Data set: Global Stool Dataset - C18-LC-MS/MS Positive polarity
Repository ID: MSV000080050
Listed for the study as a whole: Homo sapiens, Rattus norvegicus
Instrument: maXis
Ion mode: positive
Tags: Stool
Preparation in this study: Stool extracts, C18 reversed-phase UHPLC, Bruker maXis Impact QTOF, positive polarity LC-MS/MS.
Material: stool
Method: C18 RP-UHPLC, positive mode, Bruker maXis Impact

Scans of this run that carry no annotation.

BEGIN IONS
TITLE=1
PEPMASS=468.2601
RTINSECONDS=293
344.1813 100
345.1848 25
343.1740 24
285.1660 19
468.2605 17
271.1479 6
286.1704 6
346.1857 3
347.1801 3
211.1277 3
166.0905 3
283.1531 3
180.1068 3
225.1436 2
299.1830 2
120.0852 2
301.1637 2
270.1458 2
110.0736 2
212.1320 2
329.1543 2
466.3011 2
255.1362 2
284.1592 1
466.2120 1
287.1402 1
177.0572 1
272.1529 1
END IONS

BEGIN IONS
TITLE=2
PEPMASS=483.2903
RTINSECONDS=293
180.1055 100
327.1692 33
359.1710 31
166.0900 30
361.1505 26
326.1302 23
148.1128 23
360.1640 22
299.1492 21
157.1063 20
439.1749 20
181.0512 20
110.0766 20
130.0670 19
178.0950 19
147.0455 19
338.1277 19
258.1363 19
343.1385 19
248.1536 18
321.1181 18
329.1567 18
358.1351 18
133.0678 18
201.1290 18
193.1093 18
177.1138 17
436.2946 17
END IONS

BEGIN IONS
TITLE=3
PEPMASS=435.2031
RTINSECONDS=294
139.0539 100
121.0678 37
435.2036 36
133.0683 30
121.0429 16
149.0632 14
107.0523 14
140.0562 7
122.0711 4
105.0726 4
134.0711 3
103.0578 3
159.0845 3
417.1937 2
150.0660 2
311.1472 1
95.0636 1
180.1053 1
122.0463 1
93.0481 1
177.0936 1
279.1491 1
108.0553 1
END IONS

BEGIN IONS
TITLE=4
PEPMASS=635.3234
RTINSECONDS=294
343.1739 100
344.1778 30
635.3216 17
510.2357 9
633.3539 8
345.1783 6
133.0889 5
467.2519 5
466.2423 4
511.2417 4
180.1063 3
512.2402 3
177.1151 3
468.2487 2
343.2604 2
239.1528 2
166.0895 2
331.1784 2
287.1515 2
285.1335 2
195.1252 1
438.2025 1
369.1465 1
120.0847 1
159.1157 1
327.1455 1
325.1865 1
346.1862 1
END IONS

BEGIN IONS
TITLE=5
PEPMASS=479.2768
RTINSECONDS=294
180.1059 100
269.1603 84
138.0913 82
173.1346 81
443.2540 76
145.1029 63
235.1159 62
143.0894 61
110.0770 59
161.1346 59
107.0900 57
161.0977 55
235.1553 55
166.0896 55
181.1040 54
157.1061 53
149.1361 52
262.1164 52
130.0691 52
371.2336 52
355.2397 51
383.2363 51
121.1052 50
271.2130 49
384.2313 48
195.0873 48
268.1513 48
116.0735 48
END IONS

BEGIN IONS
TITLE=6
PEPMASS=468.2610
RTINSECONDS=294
344.1819 100
345.1886 47
343.1718 24
285.1671 22
180.1063 16
468.2571 14
286.1730 12
466.3039 11
346.1645 11
166.0914 9
263.0958 9
179.0959 9
283.1433 9
136.0789 8
261.1352 8
120.0849 8
231.0810 8
466.2032 8
291.0882 7
327.1591 7
345.2385 7
124.0747 7
347.1860 7
271.0825 7
110.0748 7
281.0989 7
304.1717 7
154.0877 7
END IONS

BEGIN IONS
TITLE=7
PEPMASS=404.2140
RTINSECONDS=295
344.1898 100
358.2476 91
404.2134 75
194.1227 34
166.0922 32
180.1072 28
236.0992 26
120.0815 26
220.1392 26
218.1156 25
147.0950 24
196.0399 23
287.1721 23
202.0558 22
136.0837 22
259.1357 21
171.1176 21
135.0874 21
211.0813 20
161.0615 20
105.0720 20
269.1555 20
359.2470 20
134.1000 19
148.0792 19
161.0777 19
292.1487 19
182.0518 18
END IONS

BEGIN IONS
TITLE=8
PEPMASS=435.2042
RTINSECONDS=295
139.0535 100
121.0681 47
435.2036 33
133.0689 25
121.0438 17
149.0630 16
107.0519 16
180.1063 15
140.0551 9
311.1454 9
194.0871 4
130.0688 4
103.0578 4
122.0720 4
93.0473 4
181.1083 3
105.0726 3
108.0548 3
237.1091 3
134.0706 2
124.0800 2
224.0784 2
417.1944 2
159.0867 2
299.1409 2
364.1882 2
312.1534 2
294.1384 2
END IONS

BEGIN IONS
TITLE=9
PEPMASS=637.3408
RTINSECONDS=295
344.1822 100
343.1750 48
637.3412 39
345.1853 23
469.2698 18
512.2531 15
470.2745 6
513.2565 6
271.1511 3
346.1885 3
468.2630 2
635.3223 2
471.2772 2
329.1598 1
514.2552 1
END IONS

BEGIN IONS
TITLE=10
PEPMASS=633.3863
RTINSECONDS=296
344.1827 100
343.1741 50
469.2707 25
512.2523 17
468.2614 4
271.1500 3
345.1855 3
180.1069 2
133.0895 2
470.2740 2
329.1533 2
396.2365 2
510.2337 2
177.1158 1
467.2587 1
166.0920 1
299.1784 1
END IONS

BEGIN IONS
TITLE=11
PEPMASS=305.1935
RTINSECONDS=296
180.1062 100
162.0933 18
166.0890 17
138.0949 16
229.1392 16
245.1679 16
120.0849 16
181.1100 13
121.0926 13
124.0779 12
243.1172 11
167.0894 11
108.0846 10
105.0715 10
258.1281 10
230.1519 9
159.0993 8
161.1395 7
107.0738 7
158.1029 7
158.0571 7
257.1331 7
194.1258 6
241.0763 6
144.0865 6
182.1117 6
145.0999 6
157.0757 6
END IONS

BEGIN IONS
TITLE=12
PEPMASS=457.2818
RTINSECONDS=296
457.2798 100
180.1055 93
332.1588 93
414.3126 92
411.2729 65
333.1539 65
213.1051 45
328.2004 42
138.0959 40
166.0932 40
344.1861 39
440.1786 38
215.0786 38
181.1101 37
306.1643 37
348.1835 35
219.1318 35
214.0959 34
216.0702 34
317.1009 34
396.3101 33
229.0972 33
216.1066 32
133.0948 32
315.1792 31
116.0735 31
130.0668 30
168.1067 30
END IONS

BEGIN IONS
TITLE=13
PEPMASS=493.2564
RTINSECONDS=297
475.2440 100
247.1397 71
447.2457 62
385.2093 60
397.2116 55
159.1201 49
251.1467 48
180.1037 48
476.2470 45
351.2025 44
369.2139 44
171.1181 43
203.1110 40
221.1340 40
187.1184 38
195.1202 38
433.2323 36
185.1356 35
355.1971 35
255.1432 35
211.1158 35
249.1683 35
219.1100 34
173.0999 33
183.1223 33
199.1150 33
253.1636 33
184.0769 33
END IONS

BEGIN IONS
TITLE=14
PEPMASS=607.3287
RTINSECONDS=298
466.2450 100
359.1695 77
467.2526 55
591.3321 33
468.2613 27
343.1738 20
360.1730 18
358.1615 14
344.1808 12
482.2429 11
464.2314 9
592.3363 9
438.2139 8
465.2387 7
180.1042 6
469.2689 5
394.2216 5
301.1599 5
483.2502 5
341.1528 5
331.1743 5
299.1474 5
345.1901 5
589.3156 4
303.1801 4
348.2109 4
607.3281 4
422.2557 4
END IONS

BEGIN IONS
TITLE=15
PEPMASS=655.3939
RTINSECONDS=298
133.0886 100
180.1061 51
177.1162 45
155.0752 27
166.0900 20
199.1032 18
243.1265 18
652.3600 18
653.3698 17
137.0663 16
195.1247 16
111.0464 15
175.0995 15
371.2325 15
136.0798 14
113.0643 14
239.1557 14
653.2949 14
303.1757 14
327.2134 13
349.1832 13
91.0499 12
277.1055 12
187.1111 12
168.1093 12
595.2211 12
157.0895 12
343.1711 12
END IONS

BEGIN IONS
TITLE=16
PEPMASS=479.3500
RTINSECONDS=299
479.3495 100
285.1908 58
303.2042 53
267.1811 43
191.1108 29
139.1154 25
227.1494 23
229.1626 18
173.0985 18
121.1036 17
209.1230 16
145.1034 16
304.2061 15
157.1048 15
157.1254 13
268.1861 13
141.1325 12
147.1201 11
95.0889 11
239.1845 10
249.1708 10
183.1205 10
189.0974 10
161.1019 10
425.3138 9
286.1969 9
217.1670 9
107.0882 9
END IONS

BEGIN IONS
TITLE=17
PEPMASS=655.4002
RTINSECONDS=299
133.0888 100
180.1049 51
137.0606 41
177.1162 40
343.1712 36
195.1280 30
229.1556 24
602.2863 23
303.1737 23
314.1796 23
313.1270 22
344.1721 22
148.0758 21
317.1554 21
321.1310 20
305.1879 20
131.0731 20
166.0917 19
287.1526 19
152.0729 19
331.1823 19
335.1725 18
136.0806 18
111.0465 18
210.1201 18
303.1392 18
332.1985 17
122.0631 17
END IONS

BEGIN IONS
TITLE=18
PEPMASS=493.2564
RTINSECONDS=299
474.3694 100
475.3766 38
180.1067 28
206.0880 22
120.0842 16
128.0731 16
476.3751 12
185.1690 12
288.1255 11
181.1070 9
164.0718 9
130.0676 9
259.1217 9
231.1512 8
369.2003 8
281.2276 8
166.0867 7
303.1845 7
169.1077 7
225.1190 7
233.1729 7
182.0835 7
136.0799 6
255.1299 6
307.1198 6
243.1105 6
229.1227 6
187.1522 6
END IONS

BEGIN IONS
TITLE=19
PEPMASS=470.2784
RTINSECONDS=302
345.1898 100
344.1822 64
470.2772 33
346.1384 30
346.1941 18
156.0813 17
166.0901 17
180.1068 12
285.1667 10
271.1517 10
110.0748 9
347.1424 7
343.1750 6
468.2643 6
344.2367 6
468.3164 5
152.0764 5
347.1867 4
303.1797 4
229.0564 3
150.0936 3
122.1016 3
302.1509 3
282.1213 3
126.0944 3
286.1716 3
329.1599 3
178.0896 3
END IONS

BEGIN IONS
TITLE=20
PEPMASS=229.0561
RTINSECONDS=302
157.0690 100
185.0642 38
128.0652 35
229.0551 25
129.0725 18
139.0580 17
158.0729 13
184.0559 12
131.0526 9
155.0627 9
127.0580 7
173.0648 7
186.0677 6
145.0685 5
183.0478 4
168.0611 4
195.0596 4
115.0576 3
130.0768 3
140.0616 2
167.0541 2
146.0712 2
201.0648 2
103.0576 2
156.0657 2
174.0677 1
212.0508 1
126.0509 1
END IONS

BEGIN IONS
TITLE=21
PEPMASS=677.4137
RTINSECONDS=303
133.0896 100
180.1067 75
431.1998 62
430.2054 55
431.2145 48
303.1699 41
229.0557 36
177.0576 35
155.0751 32
181.0564 30
195.1273 30
338.1319 30
432.2105 30
556.2989 30
137.0611 29
177.1181 29
159.0972 28
413.1846 27
166.0897 26
358.1826 24
215.1482 24
221.1420 23
331.1833 23
263.1460 22
283.1825 22
675.2574 22
261.1365 22
307.1155 21
END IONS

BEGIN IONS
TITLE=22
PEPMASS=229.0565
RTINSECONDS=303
157.0692 100
128.0660 37
185.0644 35
229.0563 22
139.0582 16
129.0723 14
158.0721 12
131.0523 11
184.0571 10
155.0625 7
127.0579 7
168.0623 6
145.0689 5
173.0635 5
195.0605 4
186.0688 4
130.0748 3
140.0631 3
167.0535 2
156.0607 2
115.0572 2
183.0479 2
211.0419 1
103.0564 1
144.0601 1
201.0593 1
141.0735 1
117.0738 1
END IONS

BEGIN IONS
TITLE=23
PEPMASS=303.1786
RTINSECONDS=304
180.1063 100
120.0847 20
138.0954 20
121.0925 19
108.0844 19
124.0778 16
166.0918 15
181.1104 13
162.0939 12
134.0986 11
226.1512 10
172.1136 10
230.1136 9
106.0659 9
107.0900 9
136.0793 9
105.0718 9
144.0845 8
229.1424 8
168.0622 8
175.1156 8
243.0791 8
150.0974 8
167.0904 8
249.0983 7
163.0934 7
237.0223 7
245.1706 7
END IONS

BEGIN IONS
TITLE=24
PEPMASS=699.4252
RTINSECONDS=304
133.0902 100
177.1167 49
180.1056 28
331.1890 25
293.1959 19
419.2326 18
148.0773 18
418.2336 18
294.1455 18
696.3995 17
111.0479 16
155.0735 15
321.1927 15
213.1184 15
387.1463 13
367.2246 13
239.1557 13
110.0744 12
229.0569 12
151.0990 11
376.2054 11
697.3761 11
131.0741 11
144.0808 11
113.0635 11
137.0633 11
221.1430 11
297.2278 11
END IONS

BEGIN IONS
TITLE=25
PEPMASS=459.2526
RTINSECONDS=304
229.0552 100
230.0589 17
157.0679 14
185.0630 11
180.1078 8
231.0585 7
425.2409 5
333.1484 5
121.1047 5
166.0908 4
133.1051 4
157.1052 4
186.0676 4
158.0712 4
197.1302 4
133.0755 3
181.1079 3
413.2461 3
185.1403 3
175.0771 3
303.1782 3
129.0749 3
226.1343 3
223.1184 3
269.1585 3
359.1573 3
201.1312 3
247.1413 3
END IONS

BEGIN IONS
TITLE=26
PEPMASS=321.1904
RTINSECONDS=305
150.0955 100
108.0842 94
136.0793 90
168.1062 61
196.1014 45
178.0900 43
126.0952 28
275.1838 16
151.0990 14
109.0883 13
233.1723 13
169.1071 10
261.1682 9
180.1053 9
137.0836 9
166.0921 8
148.0771 7
134.1006 7
122.0997 7
107.0760 6
194.0863 6
179.0964 5
194.1221 4
303.1772 4
120.0844 4
149.0845 4
285.1674 4
124.0791 3
END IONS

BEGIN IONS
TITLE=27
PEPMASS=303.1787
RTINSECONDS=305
180.1060 100
138.0945 19
121.0924 19
124.0787 19
166.0873 15
110.0994 12
152.0781 11
136.0789 11
120.0871 11
108.0815 11
148.0807 11
126.0931 10
245.1694 10
172.1166 9
119.0928 9
159.0895 8
257.0565 8
134.0617 8
133.0683 8
110.0683 7
207.0380 7
243.1518 7
150.0952 7
285.1643 7
181.1083 7
95.0883 7
194.0857 7
157.1015 7
END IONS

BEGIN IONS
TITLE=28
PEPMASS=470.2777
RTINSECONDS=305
345.1912 100
470.2794 54
346.1941 21
166.0908 11
180.1063 8
344.1825 8
126.0950 6
285.1682 5
303.1784 4
272.1585 3
194.0858 3
347.1907 3
124.0782 3
156.0825 3
178.0899 2
273.1645 2
343.1720 2
110.0762 2
468.2672 1
327.1819 1
167.0930 1
468.3243 1
133.0655 1
347.1370 1
181.1097 1
304.1856 1
286.1709 1
END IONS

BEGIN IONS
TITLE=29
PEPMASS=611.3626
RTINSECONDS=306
468.2633 100
344.1826 49
593.3506 47
469.2668 35
343.1752 20
594.3538 20
301.1627 15
345.1862 11
329.1593 9
611.3641 7
466.2463 7
470.2689 7
180.1064 6
486.2731 5
467.2522 5
595.3583 4
194.0863 4
359.1706 3
302.1670 3
289.1624 3
331.1752 3
361.1852 2
591.3319 2
245.1342 2
303.1723 2
126.0958 2
152.0756 2
330.1609 2
END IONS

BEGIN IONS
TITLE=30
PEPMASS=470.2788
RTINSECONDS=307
345.1903 100
470.2787 54
346.1385 34
166.0898 22
346.1943 18
328.1272 16
344.1821 13
285.1660 10
180.1078 9
347.1484 7
126.0949 6
272.1586 5
303.1767 5
178.0910 5
167.0948 4
468.3232 4
329.1314 4
124.0775 4
347.1835 4
110.0737 3
286.1740 3
271.1513 3
156.0804 3
310.1179 3
136.0815 3
194.0871 2
343.1744 2
133.0692 2
END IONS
